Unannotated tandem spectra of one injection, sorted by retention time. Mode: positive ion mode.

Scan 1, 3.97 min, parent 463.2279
# 50-100%
463.2260
# 10-50%
237.1043
# 0-10%
236.0974	238.1075	460.2247

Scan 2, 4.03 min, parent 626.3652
# 50-100%
623.0319
# 10-50%
541.0071	624.0344
# 0-10%
393.9695	394.9722	413.9782	415.9748	416.9789	456.9853	475.9942	476.9991	477.9936	478.9924	479.9902	540.0051	542.0127	558.0153	559.0152	622.0309

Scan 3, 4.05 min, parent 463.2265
# 50-100%
463.2265
# 10-50%
237.1044
# 0-10%
90.0383	130.0311	153.1288	221.0722	236.0989	238.1060	447.2206

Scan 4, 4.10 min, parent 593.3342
# 50-100%
343.1667	344.1734	593.3347
# 10-50%
345.1771	468.2518	469.2511	470.2631
# 0-10%
300.1832	346.1790	466.2490	471.2606	591.3165

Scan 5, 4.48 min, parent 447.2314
# 50-100%
447.2308
# 10-50%
221.1096
# 0-10%
130.0322	153.1248	222.1113	223.1069	316.1631

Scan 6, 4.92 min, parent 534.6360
# 50-100%
447.2412	465.2525
# 10-50%
429.2317	448.2461	466.2569	483.2626	511.2567
# 0-10%
411.2188	412.2319	419.2480	430.2392	431.2374	449.2505	467.2590	474.2611	484.2715	493.2463	512.2672	529.2701

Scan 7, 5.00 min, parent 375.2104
# 50-100%
221.1108	375.2103
# 0-10%
95.0851	130.0305	147.0934	205.0766	222.1136	223.1061

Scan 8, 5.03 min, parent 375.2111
# 50-100%
221.1105	375.2110
# 10-50%
222.1122
# 0-10%
130.0289

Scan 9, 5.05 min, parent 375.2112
# 50-100%
221.1106	375.2088
# 10-50%
130.0315
# 0-10%
95.0875	107.0830	147.1156	155.1046	164.0531	205.0775	222.1139	223.1057	244.1367	355.2583	357.2037

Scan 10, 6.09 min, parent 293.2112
# 50-100%
293.2120
# 10-50%
121.0643
# 0-10%
109.0651	165.1246	177.1268	237.1496

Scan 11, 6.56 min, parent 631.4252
# 50-100%
335.1895	353.1997
# 10-50%
317.1790	336.1945	354.2022
# 0-10%
318.1829	319.1859	337.1949	355.2109	357.1960	371.2117	595.4005

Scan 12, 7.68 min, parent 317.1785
# 50-100%
317.1782
# 0-10%
110.9768	146.9941	245.1062

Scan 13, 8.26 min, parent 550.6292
# 50-100%
550.6281
# 0-10%
298.3494

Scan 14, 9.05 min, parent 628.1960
# 50-100%
223.0626	299.0630	355.0692
# 10-50%
224.0620	225.0452	281.0500	285.0093	300.0598	356.0719	357.0664	359.0270	371.1034	372.1026	429.0902	625.0336
# 0-10%
73.0470	91.0566	167.0559	267.9991	286.0187	287.0035	298.0842	301.0604	303.0225	341.0220	360.0232	361.0272	373.0902

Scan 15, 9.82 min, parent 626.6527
# 50-100%
623.0331	624.0334
# 10-50%
625.0380
# 0-10%
169.0072	190.9021	291.9250	332.9421	394.9691	413.9803	415.9714	455.9961	456.9873	475.9931	476.9922	477.9887	478.9922	479.9967	540.0004	541.0032	542.0088	559.0142	560.0210	622.0329

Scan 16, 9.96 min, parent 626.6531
# 50-100%
623.0311	624.0347
# 10-50%
541.0078
# 0-10%
190.9000	191.9024	351.9542	393.9751	394.9710	395.9699	415.9850	477.9940	478.9853	479.9932	540.0081	542.0093	559.0212	622.0366	625.0330

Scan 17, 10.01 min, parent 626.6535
# 50-100%
623.0305	624.0359
# 10-50%
541.0110
# 0-10%
190.8989	393.9738	394.9783	413.9729	416.9681	457.9904	475.9902	476.9903	477.9912	478.9894	540.0084	542.0064	559.0259	560.0128	622.0208	625.0343

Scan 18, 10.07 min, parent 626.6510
# 50-100%
623.0300	624.0339
# 10-50%
190.9029	541.0104
# 0-10%
243.9366	333.9504	353.9589	393.9720	394.9727	414.9731	415.9784	416.9652	417.9642	457.9920	476.9994	477.9948	478.9997	479.9987	540.0065	542.0103	559.0209	560.0160	622.0247	625.0300

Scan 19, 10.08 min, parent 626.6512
# 50-100%
623.0309	624.0327
# 10-50%
190.9027	541.0046
# 0-10%
125.9929	269.9388	285.9507	287.9492	289.9467	331.9539	393.9739	394.9734	414.9748	415.9855	416.9726	455.9955	456.9935	457.9959	475.9950	477.0015	477.9974	478.9888	540.0065	542.0082	559.0181	560.0150	622.0303	625.0363

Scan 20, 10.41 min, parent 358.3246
# 50-100%
219.1742
# 10-50%
161.0967	203.1407	220.1742	273.2184	343.3015
# 0-10%
245.1921

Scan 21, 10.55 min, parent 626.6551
# 50-100%
623.0316	624.0333
# 10-50%
541.0082	625.0368
# 0-10%
190.9014	247.9306	351.9600	393.9678	413.9770	476.9971	477.9902	478.9953	479.9973	540.0067	542.0092	559.0009	560.0210	622.0277

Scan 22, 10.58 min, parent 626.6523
# 50-100%
623.0332	624.0345
# 10-50%
190.9033	541.0082	625.0339
# 0-10%
289.9454	394.9755	413.9744	456.9879	476.9967	478.9879	542.0053	559.0234	622.0214

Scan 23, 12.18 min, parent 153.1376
# 50-100%
153.1377
# 10-50%
125.1092
# 0-10%
111.0928	123.0884

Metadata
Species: Mus musculus
Acquired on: maXis
Study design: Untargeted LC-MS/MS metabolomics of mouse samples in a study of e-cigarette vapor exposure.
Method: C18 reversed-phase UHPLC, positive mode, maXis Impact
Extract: methanol
Study: SEED - - E-cig
Accession: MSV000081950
